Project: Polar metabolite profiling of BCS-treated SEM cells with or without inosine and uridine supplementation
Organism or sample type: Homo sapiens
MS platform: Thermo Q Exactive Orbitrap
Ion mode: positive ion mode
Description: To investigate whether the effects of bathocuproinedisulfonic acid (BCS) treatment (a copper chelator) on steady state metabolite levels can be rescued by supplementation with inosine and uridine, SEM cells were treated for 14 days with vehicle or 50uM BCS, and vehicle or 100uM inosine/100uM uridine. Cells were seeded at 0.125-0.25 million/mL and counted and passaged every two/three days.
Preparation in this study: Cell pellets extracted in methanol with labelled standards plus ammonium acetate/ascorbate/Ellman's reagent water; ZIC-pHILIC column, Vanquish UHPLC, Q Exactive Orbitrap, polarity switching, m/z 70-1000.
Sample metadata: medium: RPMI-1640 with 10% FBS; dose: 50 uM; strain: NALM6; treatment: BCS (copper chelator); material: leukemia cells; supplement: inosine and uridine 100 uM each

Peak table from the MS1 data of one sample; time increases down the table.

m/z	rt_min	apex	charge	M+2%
766.621	14.40	5.4e4	-	-
993.304	14.46	5.2e4	-	-
710.649	14.48	6.2e4	-	-
322.295	14.48	5.8e4	-	-
827.753	14.54	5.2e4	-	-
175.058	14.62	1.4e5	-	-
617.822	14.64	9.0e4	-	-
617.947	14.66	9.1e4	-	-
118.090	14.68	5.0e4	-	-
119.085	14.70	1.9e5	-	-
711.934	14.72	6.1e4	-	-
712.219	14.76	5.4e4	-	-
993.505	14.78	6.4e4	-	-
396.915	14.82	6.1e4	-	-
164.085	14.86	8.1e4	-	-
160.076	14.88	2.2e5	-	-
710.649	14.94	8.1e4	-	-
175.057	14.94	6.2e4	-	-
233.077	14.98	8.1e4	-	-
621.818	15.00	6.0e4	-	-
258.110	15.00	5.3e4	-	-
262.050	15.00	5.3e4	-	-
618.322	15.04	5.5e4	-	-
118.090	15.04	5.5e4	-	-
450.930	15.10	1.7e5	-	-
554.904	15.10	5.3e4	-	-
434.956	15.12	2.1e5	1	-
456.937	15.12	1.5e5	1	-
430.000	15.14	4.4e5	1	9
310.310	15.14	5.3e4	-	-
192.050	15.18	7.0e4	-	-
993.305	15.18	5.8e4	-	-
147.076	15.22	2.1e5	-	-
712.076	15.22	5.4e4	-	-
166.071	15.24	8.1e4	-	-
152.057	15.26	5.8e4	-	-
827.754	15.28	6.0e4	-	-
119.085	15.36	2.0e5	-	-
710.649	15.42	6.8e4	-	-
116.045	15.46	1.4e5	-	-
256.263	15.46	5.7e4	-	-
621.818	15.46	5.3e4	-	-
400.887	15.46	5.1e4	-	-
706.368	15.48	5.4e4	-	-
706.225	15.50	7.7e4	-	-
120.065	15.52	4.9e5	-	-
118.089	15.52	6.9e4	-	-
175.127	15.54	5.9e4	-	-
236.123	15.54	5.9e4	-	-
993.907	15.54	4.9e4	-	-
254.084	15.56	4.9e4	-	-
714.643	15.58	5.0e4	-	-
134.056	15.60	1.5e5	-	-
618.197	15.60	9.0e4	-	-
617.822	15.60	7.8e4	-	-
712.218	15.60	6.8e4	-	-
114.066	15.60	6.7e4	-	-
706.081	15.62	6.3e4	-	-
798.997	15.64	1.5e5	-	-
172.116	15.66	7.1e4	-	-
138.076	15.66	6.5e4	-	-
104.071	15.70	5.0e5	-	-
119.082	15.72	5.7e4	-	-
225.196	15.72	5.0e4	-	-
803.952	15.72	4.9e4	-	-
133.097	15.74	7.8e4	-	-
993.706	15.74	7.5e4	-	-
799.999	15.74	5.2e4	-	-
621.693	15.76	1.1e5	-	-
238.089	15.80	5.3e4	-	-
232.093	15.88	1.0e5	-	-
828.589	15.88	8.0e4	-	-
162.087	16.04	5.3e4	-	-
552.100	16.06	5.0e4	-	-
706.081	16.08	5.4e4	-	-
706.224	16.08	5.2e4	-	-
618.197	16.12	7.6e4	-	-
176.103	16.18	2.9e5	-	-
621.818	16.26	5.9e4	-	-
256.983	16.28	5.5e4	-	-
993.706	16.30	8.0e4	-	-
322.910	16.36	5.9e4	-	-
712.218	16.38	5.5e4	-	-
212.084	16.40	5.4e4	-	-
617.947	16.46	1.1e5	-	-
421.000	16.46	6.4e4	-	-
710.649	16.50	5.3e4	-	-
164.103	16.52	3.7e5	-	-
621.067	16.52	6.3e4	-	-
706.225	16.54	5.3e4	-	-
119.085	16.60	2.1e5	-	-
163.071	16.66	7.7e5	-	-
375.937	16.68	8.3e4	-	-
119.085	16.82	2.0e5	1	-
145.061	16.84	5.0e4	-	-
351.937	16.92	8.8e4	-	-
618.197	17.07	5.9e4	-	-
621.067	17.09	5.1e4	-	-
